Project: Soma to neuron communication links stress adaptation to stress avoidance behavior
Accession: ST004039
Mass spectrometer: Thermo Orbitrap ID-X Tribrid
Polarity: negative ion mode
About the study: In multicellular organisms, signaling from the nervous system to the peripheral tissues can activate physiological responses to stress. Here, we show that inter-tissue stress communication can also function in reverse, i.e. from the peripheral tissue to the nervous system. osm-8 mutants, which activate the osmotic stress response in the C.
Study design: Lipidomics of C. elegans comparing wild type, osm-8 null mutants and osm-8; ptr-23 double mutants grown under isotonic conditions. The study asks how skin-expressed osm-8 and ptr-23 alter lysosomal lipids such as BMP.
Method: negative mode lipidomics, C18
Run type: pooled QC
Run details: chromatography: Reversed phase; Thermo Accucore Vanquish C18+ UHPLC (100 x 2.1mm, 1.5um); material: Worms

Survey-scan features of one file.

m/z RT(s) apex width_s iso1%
913.5625 252 9.0e4 41 -
451.2181 252 7.2e4 58 -
827.4898 252 5.3e4 23 -
509.4208 254 1.7e5 55 -
443.2387 254 1.5e5 6 -
476.3142 254 1.5e5 9 -
844.4967 254 1.1e5 41 46
618.3772 254 9.1e4 12 -
904.5545 254 7.4e4 35 -
609.5095 256 1.9e5 6 -
808.4762 256 8.5e4 29 -
854.5175 256 8.3e4 23 -
800.4709 256 7.1e4 41 -
471.2596 256 6.8e4 64 -
868.5331 256 6.7e4 43 -
447.2596 256 6.2e4 58 -
525.4521 256 5.7e4 33 -
527.3585 256 5.2e4 6 -
611.4887 256 4.7e4 6 -
465.1982 257 3.0e5 8 -
293.0700 257 2.7e5 8 -
398.2333 257 2.0e5 6 -
604.3616 257 1.7e5 6 -
355.3214 257 1.1e5 23 -
760.4761 257 7.7e4 11 -
816.5022 257 7.4e4 35 -
596.3933 257 7.2e4 12 -
525.2194 257 6.9e4 6 -
258.1062 257 5.7e4 41 -
623.4889 257 5.4e4 12 -
551.4677 257 4.7e4 17 -
620.3563 259 8.2e4 9 -
888.5595 259 6.9e4 23 -
656.3929 259 5.2e4 18 -
872.5645 259 4.8e4 8 -
382.3322 260 1.7e5 9 -
706.4292 260 9.2e4 9 -
898.5444 260 8.0e4 15 -
255.2407 260 6.8e4 20 -
507.3324 262 2.9e5 8 -
421.3438 262 2.3e5 6 -
606.3772 262 1.5e5 6 -
618.5690 262 1.5e5 6 -
892.5329 262 1.4e5 23 51
914.5393 262 1.1e5 49 50
650.4033 262 9.7e4 6 -
499.4000 262 6.8e4 6 -
611.5252 262 5.8e4 6 -
531.3535 262 5.8e4 6 -
531.2442 262 4.8e4 23 -
473.2833 263 2.1e5 12 30
396.3479 263 8.2e4 6 -
695.3117 263 7.0e4 6 -
495.4416 263 6.5e4 11 -
359.1532 265 3.8e5 8 -
584.2201 265 1.3e5 8 -
563.2349 265 1.0e5 9 -
796.4759 265 7.9e4 43 -
932.5854 265 5.6e4 14 -
403.2698 265 5.0e4 44 -
441.3218 266 1.2e5 20 -
459.2421 266 1.1e5 6 -
521.2246 266 7.2e4 6 -
427.2851 266 6.9e4 6 -
635.2174 266 6.5e4 8 -
880.5332 266 6.3e4 20 71
455.2281 266 4.8e4 14 -
499.3273 266 4.7e4 23 -
432.3326 268 2.1e5 6 -
549.2915 268 1.2e5 9 -
786.4916 268 8.7e4 23 -
942.5694 268 8.0e4 41 -
575.3071 268 5.7e4 26 -
462.2424 268 4.9e4 33 -
894.5487 269 3.2e5 29 53
546.3174 269 3.0e5 6 -
918.5483 269 2.3e5 20 65
493.2475 269 1.7e5 6 -
479.4101 269 8.8e4 50 -
433.2265 269 6.5e4 6 -
501.2336 269 6.4e4 49 -
431.2646 269 5.0e4 21 -
429.1761 269 4.8e4 14 -
644.3930 271 1.6e5 5 -
367.2275 272 1.5e5 11 -
293.0700 272 1.3e5 6 -
465.1984 272 1.2e5 11 -
499.3635 272 6.0e4 17 -
561.3276 272 4.7e4 9 -
267.2221 274 2.0e5 8 -
267.2192 274 1.1e5 6 -
327.2903 274 1.1e5 12 -
860.5638 274 9.8e4 27 40
798.4917 274 8.5e4 47 -
288.9979 274 7.8e4 21 -
641.0902 274 6.7e4 65 -
914.5732 274 5.5e4 35 -
267.2404 275 2.9e5 8 -
398.3272 275 2.7e5 6 -
548.3330 275 2.1e5 6 -
912.5595 275 1.6e5 18 -
443.1926 275 1.0e5 18 -
281.1393 275 8.7e4 73 -
842.5175 275 7.8e4 21 -
447.1869 275 6.7e4 58 -
523.4364 275 6.0e4 59 -
277.1807 275 5.9e4 29 -
901.5415 275 5.7e4 15 -
469.3531 275 5.5e4 17 -
300.1532 275 5.1e4 27 -
559.2757 275 5.0e4 23 -
485.3118 275 4.8e4 17 -
644.1566 275 4.7e4 15 -
416.2367 275 4.7e4 29 -
619.4727 277 3.2e5 5 -
403.3061 277 1.8e5 9 -
876.5604 277 1.4e5 11 55
431.2387 277 1.4e5 8 -
523.4729 277 1.2e5 11 -
443.2646 277 8.1e4 111 -
622.4085 277 8.1e4 6 -
341.1235 277 6.4e4 38 -
829.5054 277 5.6e4 69 -
418.2160 277 5.4e4 30 -
369.2280 277 5.2e4 15 -
447.3141 277 5.1e4 6 -
483.3688 277 5.1e4 12 -
928.5546 278 2.3e5 15 48
419.1797 278 1.2e5 6 -
288.9939 278 9.8e4 72 -
604.3625 278 7.1e4 11 -
871.5522 278 5.9e4 21 -
529.3013 278 5.1e4 32 -
577.2328 280 2.5e5 9 -
315.0753 280 7.7e4 6 -
501.3066 280 6.0e4 27 -
943.3730 281 3.8e5 8 66
297.0470 281 2.1e5 9 -
515.1262 281 1.8e5 9 33
314.0774 281 1.2e5 8 -
541.3673 281 1.1e5 6 -
590.3826 281 6.3e4 8 -
353.1601 281 5.4e4 44 -
360.1742 281 4.8e4 33 -
870.5486 283 1.2e5 15 -
910.5434 283 1.0e5 12 38
643.1555 284 8.7e4 23 -
304.2361 284 7.3e4 17 -
471.3323 284 6.7e4 18 -
435.1512 286 1.7e5 15 20
742.4431 286 1.1e5 6 -
503.2135 287 1.7e5 12 -
369.3370 287 9.1e4 8 -
331.2639 287 7.5e4 6 -
524.2765 287 6.7e4 6 -
856.5332 289 2.2e5 12 -
876.5381 289 9.9e4 23 -
772.4752 289 8.2e4 6 -
840.5388 289 5.5e4 6 -
419.2387 291 4.5e5 9 -
389.1813 291 3.5e5 132 -
496.1739 291 2.9e5 15 -
916.5321 291 2.6e5 9 -
435.2231 291 2.6e5 20 -
447.2231 291 2.4e5 27 -
453.3946 291 2.1e5 33 -
432.1924 291 1.8e5 8 -
385.1863 291 1.8e5 17 -
433.2439 291 1.7e5 8 -
259.0820 291 1.7e5 23 -
419.1919 291 1.7e5 29 -
473.2828 291 1.6e5 9 -
261.0978 291 1.4e5 38 -
429.2489 291 1.4e5 11 -
311.1498 291 1.4e5 30 -
810.4916 291 1.3e5 26 74
465.2335 291 1.3e5 12 -
475.2908 291 1.1e5 15 -
828.5017 291 1.1e5 17 -
374.1897 291 1.1e5 11 -
427.1970 291 1.0e5 20 -
339.1446 291 9.9e4 23 -
561.2912 291 9.6e4 14 -
315.2174 291 9.5e4 6 -
429.1764 291 9.5e4 14 -
515.2495 291 9.3e4 23 -
551.2704 291 9.2e4 17 -
753.4492 291 9.2e4 41 -
859.5525 291 8.7e4 35 -
547.2757 291 8.6e4 30 -
416.2003 291 8.5e4 23 -
325.1291 291 8.2e4 18 -
301.0926 291 8.0e4 9 -
535.3121 291 6.9e4 20 -
391.1969 292 3.2e5 14 -
433.1123 292 3.1e5 6 -
403.1971 292 2.9e5 21 -
387.2020 292 2.8e5 70 -
533.4545 292 2.8e5 6 -
477.2338 292 2.6e5 21 -
